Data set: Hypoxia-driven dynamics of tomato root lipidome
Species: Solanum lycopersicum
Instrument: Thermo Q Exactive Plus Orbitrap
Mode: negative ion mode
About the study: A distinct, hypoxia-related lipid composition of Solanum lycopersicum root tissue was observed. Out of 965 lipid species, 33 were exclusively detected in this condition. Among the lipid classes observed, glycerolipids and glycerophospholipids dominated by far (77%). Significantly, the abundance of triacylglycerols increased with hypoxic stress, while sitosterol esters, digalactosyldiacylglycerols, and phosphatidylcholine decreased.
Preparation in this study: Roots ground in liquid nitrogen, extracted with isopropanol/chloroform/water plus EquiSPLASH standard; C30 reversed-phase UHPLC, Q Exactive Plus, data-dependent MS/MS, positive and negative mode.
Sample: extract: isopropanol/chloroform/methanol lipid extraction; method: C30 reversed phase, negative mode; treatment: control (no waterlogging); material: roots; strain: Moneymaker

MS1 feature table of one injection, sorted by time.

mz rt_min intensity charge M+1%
294.179 30.34 7.7e4 - -
200.805 30.34 6.7e4 - -
459.291 30.37 6.7e4 - -
181.837 30.42 4.0e5 - -
112.981 30.42 2.1e5 - -
160.841 30.42 1.8e5 - -
427.285 30.42 5.6e4 - -
361.187 30.45 1.2e5 1 21
397.163 30.45 1.0e5 - -
201.801 30.50 5.2e5 - -
179.840 30.53 4.3e5 - -
395.166 30.53 1.5e5 - -
211.097 30.53 7.1e4 - -
137.023 30.56 2.0e5 - -
183.834 30.56 1.7e5 - -
112.998 30.56 8.2e4 - -
369.194 30.56 6.5e4 - -
371.224 30.58 3.7e5 - -
241.758 30.58 5.6e4 - -
113.023 30.61 3.0e5 - -
218.817 30.61 2.5e5 - -
239.067 30.61 1.1e5 - -
193.815 30.64 2.7e5 - -
158.892 30.66 7.5e4 - -
113.059 30.72 6.0e4 - -
165.018 30.77 1.0e5 - -
158.892 30.80 7.5e4 - -
193.086 30.83 5.8e4 - -
162.838 30.85 1.9e5 - -
341.240 30.85 1.8e5 - -
233.166 30.85 6.1e4 - -
321.814 30.85 5.3e4 - -
222.811 30.88 8.7e4 - -
112.997 30.91 8.4e4 - -
164.835 30.91 5.8e4 - -
113.023 30.99 3.2e5 - -
220.814 30.99 2.4e5 - -
158.892 30.99 8.9e4 - -
242.082 30.99 8.1e4 - -
257.857 30.99 7.4e4 - -
